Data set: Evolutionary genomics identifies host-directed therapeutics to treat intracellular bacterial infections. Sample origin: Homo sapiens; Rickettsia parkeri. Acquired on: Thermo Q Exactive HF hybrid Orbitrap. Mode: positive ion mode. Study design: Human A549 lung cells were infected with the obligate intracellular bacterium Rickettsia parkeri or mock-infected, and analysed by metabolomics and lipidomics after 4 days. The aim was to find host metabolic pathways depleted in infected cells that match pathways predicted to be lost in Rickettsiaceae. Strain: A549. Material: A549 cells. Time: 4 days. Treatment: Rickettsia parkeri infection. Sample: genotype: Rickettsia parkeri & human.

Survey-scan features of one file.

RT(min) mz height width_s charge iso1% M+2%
1.01 98.5120 3.2e8 1 - - -
1.01 141.9585 2.1e8 3 1 3 8
1.01 99.5122 9.1e7 1 - - -
1.01 100.5099 3.6e7 1 - - -
1.01 115.9640 2.8e7 1 - - -
1.01 97.9688 2.7e7 1 1 2 -
1.01 97.5144 2.0e7 1 - - -
1.01 87.0040 2.0e7 1 - - -
1.01 99.0137 1.7e7 1 - - -
1.01 98.0136 1.7e7 1 - - -
1.01 140.9617 1.4e7 1 1 9 42
1.01 111.0917 1.3e7 1 - - -
1.01 139.9633 1.3e7 1 1 3 10
1.01 111.9684 1.2e7 1 - - -
1.01 77.9988 1.2e7 1 - - -
1.01 117.9595 1.1e7 1 - - -
1.01 112.9668 1.0e7 1 1 5 42
1.01 131.9742 9.1e6 1 - - -
1.01 236.0715 8.4e6 1 - - -
1.01 116.9719 7.6e6 1 - - -
1.01 145.9542 7.3e6 1 - - -
1.01 100.0139 5.4e6 1 - - -
1.01 101.5087 4.7e6 1 - - -
1.01 72.9372 4.5e6 1 - - -
1.01 90.9477 4.0e6 1 - - -
1.01 259.8939 3.8e6 1 - - -
1.01 114.9563 3.5e6 1 - - -
1.01 68.9935 3.5e6 1 - - -
1.01 99.0106 3.3e6 1 - - -
1.01 118.9673 3.0e6 1 - - -
1.02 214.0895 3.3e8 2 1 11 4
1.02 287.8887 3.7e7 6 1 7 18
1.02 231.1161 3.3e7 2 1 10 -
1.02 159.9691 2.4e7 3 1 3 -
1.02 102.1277 2.2e7 2 - - -
1.02 111.0202 9.5e6 2 - - -
1.02 223.9882 8.3e6 2 - - -
1.02 108.5175 7.5e6 1 - - -
1.02 286.8917 4.4e6 1 - - -
1.02 336.8024 3.9e6 1 - - -
1.02 112.0179 3.7e6 2 - - -
1.02 366.7979 3.2e6 3 - - -
1.03 307.8995 3.2e6 1 - - -
1.04 144.9821 2.4e8 4 1 4 46
1.04 97.9688 1.8e7 5 - - -
1.04 103.9556 1.4e7 2 - - -
1.04 121.9661 1.2e7 3 - - -
1.04 118.0651 6.4e6 103 - - -
1.04 105.9538 6.3e6 3 - - -
1.04 123.9644 5.8e6 3 - - -
1.05 305.8992 1.2e7 5 - - -
1.05 207.1591 8.4e6 2 1 9 -
1.05 285.8934 4.5e6 6 - - -
1.05 405.8239 3.4e6 5 1 18 95
1.05 318.7920 3.1e6 5 - - -
1.06 182.9851 2.0e8 31 1 4 -
1.06 328.9152 3.9e7 15 1 10 -
1.06 180.9897 1.3e7 25 1 7 10
1.06 163.1328 7.6e6 2 1 7 -
1.06 359.8185 7.4e6 5 1 10 -
1.06 326.9199 5.6e6 14 - - -
1.06 318.8864 4.6e6 15 1 10 34
1.06 505.7490 3.7e6 4 1 21 36
1.06 113.0596 6.5e6 1 1 15 -
1.06 249.1695 3.3e6 2 - - -
1.07 190.1259 7.4e7 2 1 9 4
1.07 228.1957 5.0e6 2 1 11 -
1.08 184.9855 3.8e7 20 1 5 40
1.08 236.1492 1.6e7 2 1 10 -
1.08 219.1226 1.1e7 2 1 10 -
1.08 330.9155 6.8e6 16 - - -
1.08 141.9833 4.6e6 19 1 5 14
1.08 102.0914 5.9e6 2 - - -
1.08 149.1172 4.3e6 2 - - -
1.09 110.0200 4.2e7 9 - - -
1.09 280.1754 1.1e7 2 1 12 -
1.09 263.1488 3.8e6 2 1 15 -
1.10 154.9902 1.2e7 15 - - -
1.10 110.5218 3.6e6 11 - - -
1.11 142.1226 3.3e6 2 - - -
1.12 98.5120 2.2e7 2 - - -
1.12 309.2270 8.4e6 2 1 15 -
1.12 326.2536 7.7e6 2 1 14 -
1.12 251.1852 7.6e7 2 1 13 1
1.12 139.9879 1.2e7 20 1 4 -
1.13 341.2798 1.0e7 2 1 20 -
1.13 268.2117 3.9e6 2 1 15 -
1.15 135.1015 3.2e7 2 1 7 -
1.15 152.1281 4.5e6 2 - - -
1.16 179.1277 1.1e7 2 1 8 -
1.16 196.1545 4.0e6 2 1 8 -
1.20 89.5068 3.8e6 4 - - -
1.20 138.9953 1.9e7 27 1 4 -
1.20 97.9688 6.7e6 1 - - -
1.20 237.1695 5.1e6 2 1 11 -
1.21 193.1434 1.6e7 2 1 10 -
1.21 113.9637 1.0e7 3 - - -
1.21 210.1699 4.9e6 2 1 10 -
1.23 181.0259 5.1e6 2 1 5 -
1.23 198.0525 4.4e6 2 - - -
1.24 186.1124 3.6e6 3 1 9 -
1.24 209.1382 9.5e6 2 1 10 -
1.24 226.1647 7.1e6 2 1 7 -
1.25 141.9586 4.2e7 6 - - -
1.25 113.9637 1.0e7 4 - - -
1.25 97.9687 7.4e6 2 - - -
1.25 125.0709 3.6e6 2 - - -
1.25 74.0964 3.5e6 2 1 5 -
1.26 111.0202 7.5e6 3 - - -
1.26 110.0200 4.5e7 7 - - -
1.26 224.0116 4.9e6 23 - - -
1.26 226.0119 3.5e6 19 - - -
1.26 110.5218 3.4e6 5 - - -
1.28 98.5120 2.4e7 4 - - -
1.28 100.0757 1.8e7 2 1 5 -
1.28 217.1182 3.0e6 3 1 11 -
1.29 113.9637 9.3e6 2 - - -
1.31 110.0200 3.3e7 2 - - -
1.31 223.1539 5.4e6 3 1 11 -
1.31 244.1906 2.0e7 2 1 14 -
1.31 226.1800 1.1e7 2 1 12 -
1.32 250.9724 1.2e7 2 1 7 20
1.32 464.8900 5.0e6 2 1 13 17
1.32 291.9988 3.9e6 2 1 11 65
1.32 74.0964 3.7e6 5 - - -
1.32 532.8774 3.6e6 2 1 16 -
1.33 134.0634 1.8e7 3 1 5 -
1.33 396.9026 6.4e6 3 - - -
1.34 114.0913 4.8e7 1 1 14 -
1.34 172.9563 8.1e6 20 1 4 32
1.34 111.0203 6.5e6 6 - - -
1.35 323.1423 5.0e6 2 - - -
1.36 203.1026 3.7e6 2 - - -
1.37 100.0757 1.9e7 2 1 4 -
1.37 189.1485 8.3e6 2 1 9 -
1.37 171.1379 6.4e6 2 1 11 -
1.37 170.1175 1.0e7 2 1 8 5
1.37 209.1383 8.1e6 2 - - -
1.37 188.1281 7.3e6 2 - - -
1.37 281.0953 3.5e6 2 - - -
1.38 133.0760 3.4e7 2 1 7 -
1.38 333.0387 3.6e6 2 - - -
1.38 190.1260 3.4e6 2 - - -
1.39 195.1226 3.3e8 2 1 9 1
1.39 212.1492 5.0e7 2 1 10 -
1.39 239.1488 4.4e7 1 1 10 1
1.39 141.9586 4.2e7 4 - - -
1.39 256.1754 3.7e7 1 1 11 -
1.39 300.2015 2.7e7 2 1 13 -
1.39 344.2278 1.6e7 2 1 15 -
1.39 732.5536 1.6e7 2 1 41 28
1.39 760.5846 1.3e7 2 1 43 14
1.39 388.2540 1.2e7 2 1 18 -
1.39 89.5068 8.1e6 1 - - -
1.39 432.2802 7.8e6 2 1 22 -
1.39 97.9688 6.7e6 20 - - -
1.39 283.1750 5.9e6 2 1 14 -
1.39 758.5692 5.8e6 2 1 41 -
1.39 476.3066 5.4e6 1 1 22 -
1.39 520.3327 3.9e6 1 1 22 -
1.39 240.1804 3.7e6 2 - - -
1.39 200.9956 3.4e6 2 - - -
1.39 718.5739 3.4e6 2 1 39 -
1.39 177.1121 3.1e6 2 - - -
1.39 60.0446 2.9e6 2 - - -
1.39 110.0200 6.9e7 3 - - -
1.39 98.5120 3.7e7 4 - - -
1.39 328.9152 2.4e7 9 - - -
1.39 113.9637 1.4e7 7 1 3 -
1.39 154.9902 1.2e7 10 - - -
1.39 150.0851 9.5e6 2 1 12 -
1.39 110.5219 5.7e6 3 - - -
1.39 181.9882 4.8e6 15 - - -
1.39 706.5379 4.8e6 3 1 37 -
1.39 109.0224 4.3e6 3 - - -
1.39 359.8185 3.9e6 6 1 11 -
1.40 287.8886 1.8e7 7 1 8 13
1.40 305.8991 5.1e6 7 1 8 16
1.41 151.0965 5.1e7 2 1 7 -
1.41 168.1230 2.1e7 2 1 6 -
1.41 89.0597 3.6e6 3 - - -
1.41 326.9199 3.1e6 9 - - -
1.42 330.9154 4.3e6 12 - - -
1.42 123.0552 1.2e9 2 1 0 -
1.42 124.0586 7.8e7 3 1 3 -
1.42 102.0914 3.4e6 3 - - -
1.42 84.0808 3.2e6 6 - - -
1.44 79.0212 4.4e7 2 1 2 5
1.45 130.1588 1.5e7 2 - - -
1.45 112.1121 5.5e6 5 - - -
1.45 74.0964 4.6e6 7 - - -
1.46 318.8864 3.8e6 16 - - -
1.46 102.1277 4.4e6 30 - - -
1.47 141.9586 3.1e7 6 1 4 -
1.48 98.5120 1.2e7 16 - - -
1.52 130.1589 1.4e9 7 - - -
1.52 172.9563 9.2e6 24 1 6 32
1.54 130.1681 3.6e6 4 - - -
1.55 144.9821 2.8e7 51 1 4 46
1.55 139.0502 7.2e6 21 - - -
1.55 121.0397 4.0e6 7 - - -
1.55 130.1319 3.4e6 5 - - -
1.57 141.9586 2.4e7 6 - - -
1.62 130.1589 9.1e8 2 - - -
1.62 110.0201 1.5e7 31 - - -
1.66 130.1589 1.2e9 4 - - -
1.66 141.9586 2.2e7 3 - - -
1.70 130.1851 3.6e6 2 - - -
1.72 123.0553 1.4e7 8 - - -
1.72 130.1863 4.6e6 5 - - -
1.72 130.1496 5.1e6 3 - - -
1.74 299.9125 3.5e6 23 - - -
1.75 322.3063 4.4e6 7 - - -
1.76 130.1589 1.6e9 4 1 0 -
1.76 131.1624 1.5e8 12 1 0 -
1.78 130.1589 1.7e9 4 - - -
1.81 130.1327 4.3e6 5 - - -
1.83 74.0964 4.0e6 13 - - -
1.85 141.9586 1.4e7 2 - - -
1.85 123.0553 6.7e6 7 - - -
1.86 201.9757 3.0e6 34 1 7 -
1.88 141.9586 1.3e7 2 - - -
1.91 180.1019 3.4e6 6 - - -
1.91 298.0968 1.3e7 9 1 11 5
1.93 141.9586 1.3e7 5 - - -
1.94 168.0655 5.0e6 25 1 10 -
1.94 74.0965 4.0e6 7 - - -
1.97 98.5121 4.5e6 3 - - -
1.99 98.5121 4.3e6 6 - - -
2.02 74.0966 3.8e6 3 - - -
2.04 74.0965 3.9e6 6 - - -
2.04 112.1121 4.8e6 12 - - -
2.04 102.1278 3.2e6 5 - - -
2.11 98.5121 3.4e6 4 - - -
2.12 112.1121 4.5e6 3 - - -
2.15 112.1121 4.4e6 2 - - -
2.19 112.1120 4.5e6 2 - - -
2.19 74.0964 4.2e6 12 - - -
2.20 199.9753 2.0e7 35 1 4 -
2.20 198.1852 5.9e6 341 - - -
2.20 241.0018 3.6e6 33 - - -
2.20 102.1277 3.3e6 12 - - -
2.24 233.0954 1.9e7 56 1 11 -
2.27 141.9586 9.4e6 6 - - -
2.28 102.1278 3.1e6 3 - - -
2.29 100.0757 2.9e6 12 - - -
2.30 98.5121 3.0e6 5 - - -
2.33 74.0965 3.7e6 2 - - -
2.34 141.9586 1.1e7 4 - - -
2.38 102.0550 5.6e6 6 1 4 -
2.42 141.9586 1.0e7 3 - - -
2.42 102.1278 3.5e6 8 - - -
2.43 112.1121 6.1e6 10 - - -
2.43 74.0964 4.0e6 9 - - -
2.47 141.9586 1.0e7 4 - - -
2.52 112.1121 7.1e6 8 1 7 -
2.55 102.0550 4.3e6 10 - - -
2.55 102.1277 3.0e6 3 - - -
2.56 130.1590 1.4e7 8 1 9 -
2.56 164.0739 7.9e6 6 - - -
2.59 146.1175 6.7e6 6 - - -
2.60 298.0967 3.2e6 9 1 12 -
2.61 130.1591 1.2e7 6 - - -
2.62 74.0965 3.2e6 3 - - -
2.63 141.9586 8.3e6 4 1 3 -
2.65 61.0398 1.3e7 2 - - -
2.68 141.9586 7.9e6 5 1 4 -
2.69 146.1175 1.4e7 8 1 8 -
2.70 102.1278 3.3e6 5 - - -
2.71 61.0399 1.4e7 2 - - -
2.72 177.0772 4.0e6 26 - - -
2.74 74.0965 3.3e6 2 - - -
2.76 201.9909 3.7e6 17 - - -
2.77 61.0398 1.5e7 2 1 1 -
2.80 176.0739 5.1e7 32 - - -
2.80 61.0398 1.5e7 4 - - -
2.80 141.9586 7.3e6 6 - - -
2.81 118.0651 4.3e6 6 - - -
2.85 61.0398 8.3e6 4 - - -
2.87 102.1277 1.4e7 4 1 5 -
2.89 74.0964 4.0e6 3 - - -
2.89 141.9586 7.0e6 5 - - -
2.94 132.1019 4.0e6 7 1 8 -
2.94 74.0964 4.0e6 4 - - -
2.96 118.0651 4.4e6 12 - - -
2.97 102.1277 2.8e7 10 1 7 -
2.97 141.9586 6.6e6 8 1 4 -
2.98 74.0965 4.0e6 2 - - -
2.99 196.1695 3.5e7 341 1 13 -
3.03 176.0375 1.6e7 23 1 6 -
3.09 141.9586 6.5e6 5 - - -
3.09 118.0651 4.3e6 8 - - -
3.09 102.1277 1.2e7 7 - - -
3.09 74.0964 4.4e6 8 - - -
3.11 112.1120 3.8e6 3 - - -
3.16 112.1121 3.7e6 2 - - -
3.17 141.9586 5.9e6 2 - - -
3.18 112.1121 3.6e6 2 - - -
3.25 112.1121 3.6e6 3 - - -
3.27 141.9586 5.4e6 2 - - -
3.29 100.0757 2.9e6 10 - - -
3.35 220.1178 3.6e7 14 1 10 1
3.35 118.0651 4.1e6 13 - - -
3.44 102.1278 9.1e6 3 - - -
3.47 139.0502 7.0e6 17 1 7 -
3.48 102.1278 1.0e7 7 - - -
3.50 237.1233 5.8e6 8 1 13 -
3.50 74.0964 4.4e6 21 - - -
3.56 118.1226 2.9e6 2 - - -
3.57 141.9586 4.7e6 3 - - -
3.59 112.1121 3.8e6 19 - - -
3.60 141.9586 4.0e6 3 - - -
3.66 118.0651 4.2e6 6 - - -
3.67 74.0965 3.3e6 2 - - -
3.68 102.1277 3.0e6 9 - - -
3.69 233.0589 1.8e7 17 1 8 -
3.69 118.1226 1.5e7 14 1 0 -
3.69 112.1121 3.9e6 3 - - -
3.73 112.1121 4.0e6 5 - - -
3.78 118.0651 4.4e6 12 - - -
3.83 112.1121 3.9e6 4 - - -
3.88 112.1121 3.8e6 2 - - -
3.89 196.0968 3.9e6 9 1 10 -
3.89 141.9586 3.3e6 2 - - -
3.94 141.9585 3.7e6 5 - - -
3.96 74.0964 4.4e6 19 - - -
3.96 112.1120 4.2e6 6 - - -
3.96 102.1277 3.0e6 3 - - -
3.98 118.0651 4.2e6 7 - - -
4.00 205.0641 3.2e6 47 - - -
4.02 141.9586 3.5e6 4 - - -
4.08 118.0651 4.4e6 5 - - -
4.08 112.1121 4.1e6 4 - - -
4.08 141.9586 3.8e6 3 - - -
4.11 112.1121 4.4e6 2 - - -
4.14 217.1545 3.7e6 10 1 10 -
4.16 141.9586 4.3e6 8 - - -
4.16 112.1121 4.2e6 3 - - -
4.16 102.1277 3.5e6 8 - - -
4.20 112.1120 4.2e6 2 - - -
4.20 74.0964 5.2e6 14 - - -
4.23 112.1120 4.6e6 4 - - -
4.24 74.0964 8.4e6 3 - - -
4.27 74.0964 1.7e7 2 - - -
4.28 118.0651 4.7e6 11 - - -
4.29 74.0964 4.0e7 2 - - -
4.30 112.1120 4.3e6 2 - - -
4.32 74.0964 4.2e7 2 - - -
4.33 112.1120 4.9e6 3 - - -
4.36 118.0651 4.2e6 5 - - -
4.37 130.0862 1.8e7 27 1 6 1
4.39 74.0964 6.9e7 5 - - -
4.39 112.1120 4.8e6 3 - - -
4.39 118.0651 4.2e6 2 - - -
4.39 102.1277 3.8e6 10 - - -
4.40 141.9586 5.7e6 5 - - -
4.42 74.0964 7.0e7 3 - - -
4.42 136.0617 4.0e6 13 - - -
4.44 112.1120 4.7e6 3 - - -
4.46 118.0651 4.8e6 5 - - -
4.48 141.9585 6.3e6 4 - - -
4.50 203.1389 1.4e7 7 1 11 1
4.52 112.1120 5.4e6 4 - - -
4.52 102.1277 4.1e6 5 - - -
4.52 300.1915 4.0e6 6 1 18 -
4.52 75.0998 3.4e6 4 - - -
4.55 112.1120 5.1e6 2 - - -
4.56 74.0964 8.6e7 5 1 5 -
4.56 141.9585 7.4e6 12 - - -
4.59 112.1120 5.5e6 2 - - -
4.60 233.0589 3.8e6 13 - - -
4.61 74.0964 7.7e7 3 - - -
4.63 136.0617 5.0e6 10 1 7 -
4.63 102.1277 4.7e6 7 - - -
4.67 118.0651 4.8e6 4 - - -
4.68 137.0457 2.7e7 2 - - -
4.68 118.1226 9.0e6 3 - - -
4.68 100.1121 5.0e6 3 - - -
4.69 118.0651 5.3e6 7 - - -
4.72 100.1120 8.9e6 2 1 7 -
4.72 112.1120 5.5e6 3 - - -
4.72 136.0618 3.5e6 4 - - -
4.73 102.1277 4.5e6 5 - - -
4.74 100.1121 9.4e6 3 1 7 -
4.75 137.0457 1.0e8 5 - - -
4.77 118.1226 1.4e7 9 - - -
4.77 112.1121 6.2e6 4 - - -
4.77 138.0493 5.5e6 4 - - -
4.81 118.0651 5.0e6 3 - - -
4.82 141.9586 5.4e6 4 - - -
4.83 137.0457 1.1e8 7 - - -
4.83 102.1277 5.0e6 9 - - -
4.85 141.9585 5.5e6 12 - - -
4.89 114.0662 4.2e7 10 1 4 5
4.89 117.0850 2.7e7 10 1 4 -
4.89 134.0811 7.0e6 9 - - -
4.89 112.1120 5.9e6 10 - - -
4.89 83.0603 3.0e6 4 1 5 -
4.94 137.0457 1.3e8 6 1 6 -
4.94 104.0706 8.8e6 9 - - -
